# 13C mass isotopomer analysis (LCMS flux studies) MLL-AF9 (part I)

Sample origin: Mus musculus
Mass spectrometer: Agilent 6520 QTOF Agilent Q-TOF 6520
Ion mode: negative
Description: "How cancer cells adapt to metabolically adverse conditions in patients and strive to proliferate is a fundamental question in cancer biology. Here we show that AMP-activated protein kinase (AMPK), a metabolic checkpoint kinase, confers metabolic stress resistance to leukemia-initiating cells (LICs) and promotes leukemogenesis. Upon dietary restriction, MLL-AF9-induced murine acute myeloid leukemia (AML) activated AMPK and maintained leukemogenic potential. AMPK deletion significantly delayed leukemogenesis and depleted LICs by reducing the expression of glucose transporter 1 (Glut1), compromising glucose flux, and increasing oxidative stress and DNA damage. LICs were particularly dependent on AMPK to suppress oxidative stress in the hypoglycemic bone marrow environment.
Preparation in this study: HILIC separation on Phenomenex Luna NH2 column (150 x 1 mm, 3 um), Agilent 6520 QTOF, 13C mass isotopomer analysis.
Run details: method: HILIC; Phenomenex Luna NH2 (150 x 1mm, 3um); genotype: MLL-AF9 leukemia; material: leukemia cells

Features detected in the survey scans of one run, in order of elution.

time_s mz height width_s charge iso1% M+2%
203 464.325 1.1e3 11 - - -
204 782.535 1.9e3 44 - - -
204 743.502 1.7e3 4 - - -
204 888.538 1.7e3 24 - - -
204 280.052 1.5e3 14 - - -
204 740.497 1.5e3 10 - - -
204 391.348 1.4e3 18 - - -
204 760.543 1.2e3 22 - - -
205 278.054 3.0e3 27 - - -
205 733.541 1.5e3 11 - - -
205 662.541 1.2e3 13 - - -
206 736.513 3.1e3 41 1 74 -
206 256.058 2.9e3 19 - - -
206 242.077 1.8e3 28 - - -
206 557.289 1.6e3 18 - - -
207 167.037 2.6e3 12 - - -
207 258.060 1.7e3 44 - - -
207 447.133 1.6e3 15 - - -
207 762.511 1.6e3 24 - - -
208 661.547 2.2e3 15 - - -
208 733.532 1.5e3 12 - - -
208 820.594 1.3e3 11 - - -
208 715.480 1.2e3 16 - - -
209 353.047 4.5e3 13 1 24 -
209 687.610 2.2e3 58 - - -
209 181.062 1.9e3 7 - - -
209 838.555 1.5e3 27 - - -
209 363.012 1.5e3 27 - - -
209 365.248 1.4e3 33 - - -
209 760.537 1.2e3 23 - - -
209 818.613 1.2e3 15 - - -
209 786.530 1.2e3 7 - - -
210 465.154 4.2e3 30 - - -
210 660.568 2.8e3 14 - - -
210 245.043 1.4e3 35 - - -
212 339.325 4.4e3 18 1 25 -
212 330.919 1.4e3 20 - - -
212 724.507 1.2e3 30 - - -
213 507.272 3.7e3 16 1 33 -
213 759.534 2.2e3 23 - - -
213 443.235 1.5e3 11 - - -
213 396.279 1.5e3 17 - - -
213 790.522 1.4e3 18 - - -
213 321.070 1.2e3 27 - - -
214 714.478 3.5e3 22 - - -
214 285.036 1.8e3 37 - - -
214 466.154 1.7e3 16 - - -
214 595.209 1.1e3 22 - - -
215 215.032 3.9e3 62 - - -
215 193.053 3.1e3 16 - - -
215 289.059 2.2e3 65 - - -
215 345.090 2.0e3 24 - - -
216 713.475 2.9e3 32 - - -
216 321.012 1.8e3 46 - - -
217 220.039 2.5e3 24 - - -
217 751.544 1.3e3 8 - - -
218 401.047 1.4e3 54 - - -
218 515.282 1.3e3 13 - - -
218 258.062 1.1e3 10 - - -
218 675.489 1.1e3 20 - - -
219 299.257 3.8e3 17 1 28 -
219 660.572 3.1e3 47 - - -
219 371.118 2.2e3 34 - - -
220 693.469 2.2e3 18 1 49 -
220 257.176 1.4e3 17 - - -
220 89.024 1.3e3 57 - - -
220 715.491 1.3e3 14 - - -
220 401.117 1.2e3 18 - - -
221 130.991 1.3e3 39 - - -
221 249.974 1.2e3 54 - - -
222 741.489 1.5e3 21 - - -
222 891.533 1.3e3 19 1 50 -
223 788.524 3.0e3 36 1 48 -
223 762.527 2.6e3 32 1 47 -
223 661.550 1.6e3 22 1 59 -
223 517.149 1.3e3 82 - - -
223 299.201 1.2e3 8 - - -
224 661.561 1.8e3 11 - - -
224 368.244 1.2e3 14 - - -
225 758.532 2.5e3 49 - - -
225 714.486 2.1e3 8 - - -
225 723.511 1.6e3 45 - - -
226 864.536 2.8e3 34 - - -
227 309.170 4.4e3 21 - - -
227 688.615 1.5e3 46 - - -
227 789.538 1.3e3 36 - - -
227 849.633 1.2e3 8 - - -
228 721.497 3.2e3 24 - - -
228 780.525 2.4e3 25 - - -
228 815.527 1.3e3 32 - - -
229 115.031 1.4e3 45 - - -
229 369.244 1.2e3 18 - - -
230 748.519 3.6e3 28 - - -
230 865.537 1.9e3 36 1 77 43
230 767.508 1.8e3 47 - - -
230 286.099 1.1e3 18 - - -
230 791.522 1.1e3 15 - - -
231 806.548 2.3e3 24 - - -
231 722.502 1.7e3 26 - - -
231 781.528 1.4e3 28 - - -
